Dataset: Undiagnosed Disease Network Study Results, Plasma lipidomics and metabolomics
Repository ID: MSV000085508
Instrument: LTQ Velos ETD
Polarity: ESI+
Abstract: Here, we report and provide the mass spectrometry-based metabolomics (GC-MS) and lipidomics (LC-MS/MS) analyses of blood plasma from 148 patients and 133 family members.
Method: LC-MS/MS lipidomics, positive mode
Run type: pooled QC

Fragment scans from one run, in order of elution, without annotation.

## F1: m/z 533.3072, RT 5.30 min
123.1178   8; 273.2395   7; 289.1777   6; 305.2071   6; 327.1906   6; 328.2239   5; 360.0815   6; 375.2724   8; 387.2888   7; 403.3160   26; 419.2451   6; 431.3214   9; 432.2595   10; 433.2268   10; 435.3006   8; 445.3196   13; 456.1982   6; 457.2658   12; 459.3776   9; 466.7697   8; 471.4142   6; 473.3578   30; 475.2061   33; 480.4169   5; 487.3375   35; 488.3042   40; 489.2588   17; 497.4198   21; 498.2816   24; 501.2395   5; 503.1357   6; 514.6760   14; 515.4115   100; 516.3773   74; 522.0861   6; 524.8521   65

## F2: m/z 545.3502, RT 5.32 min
277.7062   5; 299.8773   9; 321.9533   14; 343.9268   9; 365.9633   9; 415.3279   5; 444.7675   7; 445.4477   4; 457.1719   7; 478.2788   88; 479.0737   6; 485.3256   6; 509.4851   8; 510.3709   6; 526.8184   12; 527.4578   33; 528.3192   11; 536.1606   100; 536.9078   25

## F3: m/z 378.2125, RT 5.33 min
85.0884   15; 97.1345   34; 101.0336   28; 111.1112   29; 113.0681   33; 115.1389   55; 123.1349   50; 135.1432   8; 137.1181   8; 139.0802   8; 141.1838   31; 153.1652   15; 157.1738   55; 171.1418   9; 177.2081   8; 195.1320   8; 206.2547   7; 220.2714   8; 221.2233   11; 231.2043   10; 248.2103   29; 289.2832   10; 290.2557   8; 295.1884   12; 301.1958   18; 317.6591   11; 318.2805   25; 320.2863   8; 325.2033   7; 327.2220   12; 333.8817   11; 335.0248   7; 342.3068   8; 343.2203   36; 360.3581   100; 361.3064   72

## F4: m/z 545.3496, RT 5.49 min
252.1743   6; 255.2313   4; 272.3131   78; 273.2713   100; 274.2577   18; 325.2429   5; 396.9455   5; 415.4451   8; 436.3564   5; 444.8017   12; 446.0862   6; 459.1444   10; 478.4640   62; 487.3971   6; 499.4681   4; 509.2038   5; 510.3324   10; 526.4142   5; 527.3839   23; 528.3320   20

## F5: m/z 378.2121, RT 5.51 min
85.1026   8; 93.0659   15; 97.1361   28; 99.0795   43; 101.0968   33; 111.0983   25; 113.0899   29; 115.0557   36; 123.0741   27; 125.1076   9; 137.0668   10; 141.0396   26; 142.1768   8; 151.1512   11; 155.0458   8; 157.1062   52; 159.0726   15; 165.1130   7; 171.1939   11; 191.1333   8; 231.1129   11; 248.1231   33; 262.3294   14; 276.1366   7; 287.0756   8; 290.1754   15; 311.0474   8; 318.1448   21; 322.2242   10; 333.2274   8; 342.0801   9; 343.1690   24; 350.2868   7; 359.2700   15; 360.2464   100; 361.2346   96

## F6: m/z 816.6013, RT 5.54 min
102.0671   8; 133.0860   43; 134.0894   6; 177.1122   12; 272.2586   100

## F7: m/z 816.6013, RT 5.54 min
272.2678   15; 723.3975   18; 724.1282   7; 758.5549   100

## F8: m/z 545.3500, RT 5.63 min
230.1666   4; 272.2586   65; 273.2619   100; 274.2644   31

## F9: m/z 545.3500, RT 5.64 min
272.2384   90; 273.2491   100; 274.3155   15; 444.9609   8; 459.0959   6; 527.3546   8; 528.3640   5

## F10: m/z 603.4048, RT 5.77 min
277.2365   12; 321.2430   10; 491.4126   17; 515.5396   6; 545.3847   100; 559.4093   6

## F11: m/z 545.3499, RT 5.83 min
121.0090   11; 158.9387   6; 184.0048   7; 211.0522   6; 225.2643   9; 230.1509   6; 239.1825   6; 241.0313   7; 269.2162   12; 285.3174   10; 301.2090   15; 332.1100   7; 339.9371   10; 355.4116   7; 361.2514   11; 365.2756   8; 415.2458   20; 431.1491   11; 436.6651   19; 443.8697   38; 444.7686   56; 445.8366   18; 446.8725   21; 458.7720   6; 471.3177   16; 479.4277   13; 485.2789   12; 487.3809   9; 509.5617   21; 510.4200   44; 513.1205   8; 513.8506   13; 526.1816   27; 527.3369   100; 528.2752   34; 536.6284   12

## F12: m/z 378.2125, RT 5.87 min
95.1064   13; 97.0641   50; 99.1295   67; 109.1307   9; 111.0906   35; 113.0861   42; 115.1497   50; 123.1361   26; 125.1060   10; 137.1535   13; 139.1383   12; 141.0968   23; 151.1233   11; 157.1152   41; 159.1120   12; 195.1950   12; 215.2550   9; 231.2827   9; 248.1956   35; 262.2850   13; 289.2706   12; 290.3300   11; 311.2236   10; 315.0433   12; 318.1952   20; 321.3385   13; 322.1689   9; 327.1936   10; 334.4156   10; 342.3336   10; 343.2664   35; 354.9138   12; 359.4362   29; 360.3514   89; 361.2770   100; 369.2895   22

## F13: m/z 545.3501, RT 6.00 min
175.2027   5; 184.0931   10; 199.1332   4; 251.1761   4; 262.2428   5; 285.2044   7; 317.2739   7; 329.0465   5; 331.2025   7; 343.3779   9; 367.2780   6; 371.3276   11; 404.3352   5; 410.2659   8; 415.3374   6; 418.1913   5; 422.3762   4; 423.1865   5; 431.2638   6; 451.5430   4; 452.3365   7; 457.3406   12; 467.3054   11; 469.3933   6; 473.0345   13; 485.3509   10; 487.3692   12; 496.4663   6; 507.9662   10; 509.4516   20; 510.4635   8; 526.4098   100; 527.4160   66; 528.4610   30

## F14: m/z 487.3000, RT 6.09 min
319.1092   11; 375.1720   100; 431.2346   24

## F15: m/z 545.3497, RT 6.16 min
127.0677   11; 170.1043   18; 181.1846   18; 184.1243   12; 211.2065   6; 227.1696   12; 236.9572   6; 265.2984   9; 267.2918   17; 273.2866   8; 283.3550   24; 289.2038   17; 316.6716   9; 340.0383   6; 340.9789   14; 359.1179   12; 363.1093   10; 379.2061   5; 385.3691   5; 391.2103   7; 396.3718   20; 397.2209   9; 442.4039   8; 447.3611   6; 454.2510   13; 455.4426   20; 467.7708   12; 473.5265   8; 478.7787   44; 501.8502   14; 509.2046   30; 517.4542   10; 526.7935   34; 527.5869   100; 528.4647   42; 536.4468   15

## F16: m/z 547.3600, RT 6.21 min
131.1117   7; 247.0872   9; 275.2155   7; 276.2574   7; 285.1636   8; 302.2896   6; 351.3000   7; 361.0302   6; 363.2442   8; 364.3228   8; 375.3763   5; 403.3567   7; 413.3530   5; 417.3498   10; 435.4427   10; 451.2668   22; 452.4059   21; 459.2143   6; 471.5452   5; 474.0352   7; 474.9883   6; 480.0960   18; 480.8766   39; 486.4435   6; 487.3600   39; 488.2657   8; 489.4328   8; 501.4633   8; 503.3221   10; 505.6740   8; 511.3027   6; 512.2942   18; 528.6221   18; 529.5096   100; 530.3691   89; 538.5402   9

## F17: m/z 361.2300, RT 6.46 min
109.1352   7; 132.1447   62; 133.1354   10; 137.0306   5; 151.1358   9; 163.0031   7; 165.0887   10; 185.1252   8; 201.2184   5; 215.2200   5; 230.2399   20; 233.2564   7; 249.2642   7; 255.0706   5; 259.1995   87; 261.0680   8; 263.2419   6; 273.1198   13; 289.1859   5; 299.3450   4; 301.1429   21; 303.3020   18; 305.1878   21; 311.2941   6; 315.3939   15; 317.3340   5; 325.2903   18; 326.1794   8; 329.3612   5; 331.2272   6; 333.3209   14; 343.2269   100; 344.1765   31

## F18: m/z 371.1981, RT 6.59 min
83.0218   5; 101.1108   4; 158.9810   54; 165.0077   9; 211.0354   5; 215.0107   100; 268.2576   8; 315.1215   8; 353.2409   12

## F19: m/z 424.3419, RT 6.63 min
95.1201   12; 109.1159   15; 111.1320   13; 125.1528   9; 133.0479   14; 144.1453   9; 147.0370   12; 149.1278   13; 153.1479   11; 157.0218   26; 161.1423   12; 163.1207   13; 165.1586   22; 167.1696   10; 175.1572   23; 179.1991   21; 189.1364   21; 193.1791   13; 207.2637   10; 227.1970   11; 241.1419   17; 245.1958   98; 253.1989   12; 255.0909   24; 263.2109   52; 267.1585   20; 269.2123   24; 281.2092   22; 283.2510   24; 295.2462   27; 309.1563   24; 365.2297   52; 405.3294   12; 406.2861   61; 407.3044   100; 424.3368   80

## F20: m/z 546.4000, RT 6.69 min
104.1068   37; 105.1101   10; 184.0734   100; 185.0769   30; 186.0776   12; 527.3326   8; 528.3353   6

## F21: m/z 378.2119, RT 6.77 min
97.0548   43; 99.0503   56; 109.1398   8; 111.1129   23; 113.1226   33; 115.1460   29; 123.0440   33; 125.1565   15; 127.0944   9; 130.9711   7; 139.1742   8; 142.1427   10; 143.0980   7; 153.1406   9; 155.1863   11; 156.9851   36; 159.1895   7; 171.0541   7; 179.2247   7; 195.1742   20; 228.1925   8; 231.1069   14; 235.2340   7; 248.1465   25; 287.0904   7; 311.1061   6; 318.2075   15; 332.3523   9; 334.3930   8; 341.3063   8; 342.2815   9; 343.2759   22; 359.4172   25; 360.3104   100; 361.2860   70; 363.1633   7

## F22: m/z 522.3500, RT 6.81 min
104.1069   39; 105.1101   13; 184.0735   100; 185.0770   35; 186.0777   23; 504.3358   8; 522.3458   15

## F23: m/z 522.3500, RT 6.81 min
184.0708   36; 185.0606   11; 186.0684   5; 502.4910   4; 503.4214   100; 504.3583   75

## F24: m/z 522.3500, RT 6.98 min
104.1069   40; 105.1102   13; 184.0735   100; 185.0771   37; 186.0778   25; 461.2050   5; 504.3354   11; 522.3463   24

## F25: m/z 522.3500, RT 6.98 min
184.0500   24; 185.0573   9; 186.0361   5; 503.3802   28; 504.3596   100

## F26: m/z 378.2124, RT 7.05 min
85.0733   7; 95.1094   9; 99.1287   58; 101.1011   22; 109.1106   11; 113.1073   34; 115.1145   34; 123.1354   28; 125.1219   7; 131.1472   8; 137.0227   12; 141.1140   22; 142.0995   11; 152.8942   13; 157.0529   41; 159.1566   8; 181.1177   7; 195.2271   16; 231.1357   8; 248.2150   21; 258.2181   8; 271.1798   8; 290.2590   8; 301.1405   13; 315.2308   8; 318.2192   43; 319.2101   9; 320.1784   10; 327.2190   10; 333.2883   9; 342.3566   10; 343.1941   31; 359.3240   25; 360.2422   100; 361.3142   88; 369.8308   7

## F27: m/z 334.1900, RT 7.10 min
99.0596   10; 101.1298   19; 109.1365   10; 111.0571   7; 113.0605   15; 115.0743   17; 125.0998   7; 131.0938   7; 137.1225   5; 139.0960   9; 141.1345   7; 147.1779   6; 149.1021   11; 153.1904   4; 155.1471   10; 157.1618   21; 167.0593   6; 169.1510   27; 171.1819   14; 203.2105   4; 204.1394   9; 215.2478   10; 241.2223   6; 246.2997   6; 257.2185   9; 271.2548   6; 274.3149   10; 299.1693   19; 316.3060   32; 317.2436   100

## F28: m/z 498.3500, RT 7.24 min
104.1068   5; 184.0734   100; 185.0770   38; 186.0777   22

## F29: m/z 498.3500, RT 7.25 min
184.0730   92; 185.0131   32; 186.0462   8; 479.3647   100; 480.3860   36

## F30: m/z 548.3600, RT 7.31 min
104.1068   40; 105.1101   13; 184.0734   100; 185.0770   37; 186.0775   20; 530.3480   13; 548.3603   60

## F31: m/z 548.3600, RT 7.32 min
184.0670   32; 185.0661   9; 529.4127   100; 530.3716   56

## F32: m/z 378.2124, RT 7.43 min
87.0796   8; 97.0339   33; 99.1024   51; 101.1231   16; 109.1322   7; 111.0352   20; 113.0497   24; 115.1537   36; 123.0156   32; 137.0203   10; 139.1336   9; 141.0978   31; 142.0984   12; 155.1638   9; 157.0653   49; 159.1194   11; 171.1543   13; 195.1009   39; 196.2150   10; 248.2119   22; 255.1567   7; 262.1871   7; 290.2114   13; 307.2627   7; 311.2231   7; 315.0656   6; 318.2324   27; 332.2444   7; 334.1713   7; 342.2789   17; 343.1708   29; 350.4117   6; 359.2986   36; 360.2525   94; 361.2050   100; 369.1043   7

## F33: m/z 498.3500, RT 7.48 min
104.1069   39; 105.1101   11; 184.0735   100; 185.0771   33; 186.0778   15; 479.3325   8; 480.3352   8; 498.3457   24

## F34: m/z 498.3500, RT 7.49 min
184.2244   45; 185.1218   15; 479.4192   100; 480.1971   41

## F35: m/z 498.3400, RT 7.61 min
104.1068   43; 105.1101   13; 184.0734   100; 185.0770   37; 186.0777   20; 479.3329   5; 480.3351   8; 498.3454   20

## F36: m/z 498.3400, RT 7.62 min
104.0983   7; 184.0750   31; 185.0417   11; 479.3874   100; 480.3297   33

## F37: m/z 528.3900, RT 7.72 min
104.1068   44; 184.0734   100; 510.3828   12; 528.3929   48

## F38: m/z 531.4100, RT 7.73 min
104.1068   41; 105.1101   11; 184.0734   100; 185.0770   33; 186.0777   19; 512.3932   7; 513.3953   8

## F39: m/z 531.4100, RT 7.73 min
184.0667   28; 185.0814   9; 512.4483   100; 513.4197   40

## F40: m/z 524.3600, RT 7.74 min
184.0604   24; 185.0927   7; 505.3755   100; 506.3188   22
